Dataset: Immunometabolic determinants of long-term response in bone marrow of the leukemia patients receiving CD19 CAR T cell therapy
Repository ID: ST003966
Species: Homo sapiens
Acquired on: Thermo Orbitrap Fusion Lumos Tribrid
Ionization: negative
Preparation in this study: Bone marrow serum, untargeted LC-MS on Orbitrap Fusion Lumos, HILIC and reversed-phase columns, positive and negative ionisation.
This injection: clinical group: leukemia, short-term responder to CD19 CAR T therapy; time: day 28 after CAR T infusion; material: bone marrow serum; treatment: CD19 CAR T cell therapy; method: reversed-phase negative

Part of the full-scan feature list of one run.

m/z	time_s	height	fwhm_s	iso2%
135.9021	24	5.0e5	41	-
125.8732	24	3.2e5	36	-
216.8537	24	2.7e5	39	-
342.8250	24	2.2e5	38	-
127.8703	24	2.1e5	35	-
173.9262	25	6.7e5	37	-
420.8415	25	4.5e5	38	-
356.8306	25	3.4e5	37	-
129.9364	26	8.4e5	37	-
101.9411	26	6.1e5	45	-
114.9341	27	5.1e5	23	-
378.7785	27	3.0e5	36	-
261.8509	28	1.1e6	39	3
152.1169	31	2.1e5	51	-
119.9076	34	3.2e5	32	-
163.8975	34	2.2e5	32	-
329.8386	34	2.0e5	36	-
154.9467	37	2.5e5	51	-
313.8688	37	2.0e5	42	-
117.9286	38	1.3e6	47	-
170.9416	38	1.2e6	51	-
315.8640	38	1.1e6	42	7
114.9517	38	6.6e5	52	-
114.9342	38	5.4e5	24	-
134.8947	38	4.6e5	31	-
118.9269	38	3.4e5	35	-
172.9372	38	1.1e6	51	-
144.9235	38	8.9e5	42	-
196.9412	38	7.5e5	51	-
197.9403	38	7.0e5	51	-
224.8614	38	5.6e5	42	-
151.0708	38	5.6e5	54	-
199.9363	38	4.5e5	51	-
205.8397	38	4.4e5	26	-
142.9466	38	4.2e5	52	-
207.8368	38	3.9e5	24	-
383.8516	38	3.1e5	34	-
202.9133	38	2.7e5	42	-
278.8741	40	2.2e5	41	-
188.9077	46	2.6e5	43	-
248.9188	46	4.2e5	43	-
200.9332	47	5.1e5	51	-
158.9785	47	9.7e5	2	-
466.8343	50	4.0e5	5	19
429.8446	50	3.3e5	5	21
229.8743	50	2.7e5	43	-
130.9837	50	1.2e6	6	-
160.9761	50	1.1e6	6	-
312.9170	50	8.3e5	5	20
230.9090	50	4.8e5	5	15
148.9498	50	3.7e5	5	-
389.8866	50	3.6e5	5	29
304.9092	50	3.2e5	5	84
246.9597	50	3.0e5	5	-
288.9365	51	8.4e5	5	13
328.8945	51	2.5e5	6	-
343.8936	52	4.7e5	5	-
146.9612	52	2.3e5	6	-
340.9465	52	2.2e5	4	-
457.8743	52	2.0e5	5	-
100.9337	53	1.1e6	35	-
132.9235	53	8.0e5	31	-
408.9342	53	5.2e5	2	-
411.8812	53	4.0e5	2	-
448.8923	53	3.1e5	4	-
380.9042	53	2.8e5	5	-
488.8286	53	2.7e5	2	-
303.9135	53	2.5e5	9	-
451.8394	53	2.2e5	2	-
266.9238	53	2.0e5	2	-
356.9240	53	2.0e5	4	-
371.9009	53	1.3e6	4	-
402.8990	53	1.2e6	3	-
242.9435	53	5.3e5	3	-
310.9312	53	3.6e5	3	-
184.9160	53	3.0e5	2	-
328.9039	53	2.3e5	3	-
439.8887	54	1.3e6	4	-
507.8758	54	1.2e6	3	-
470.8866	54	1.0e6	3	-
538.8747	54	9.0e5	3	-
582.8802	54	7.6e5	5	-
365.8861	54	6.9e5	8	-
575.8635	54	6.8e5	4	-
643.8515	54	6.8e5	4	-
514.8928	54	6.7e5	5	-
378.9178	54	6.6e5	4	-
342.8728	54	6.2e5	3	-
446.9056	54	5.9e5	4	-
394.8907	54	5.9e5	5	-
478.8478	54	5.7e5	4	-
410.8607	54	5.2e5	3	-
396.8912	54	3.7e5	3	-
274.8852	54	3.6e5	3	-
501.8628	54	3.4e5	4	-
121.0444	54	3.2e5	53	-
569.8498	54	3.0e5	4	-
433.8751	54	2.7e5	4	-
637.8380	54	2.6e5	2	-
530.8659	54	2.5e5	3	-
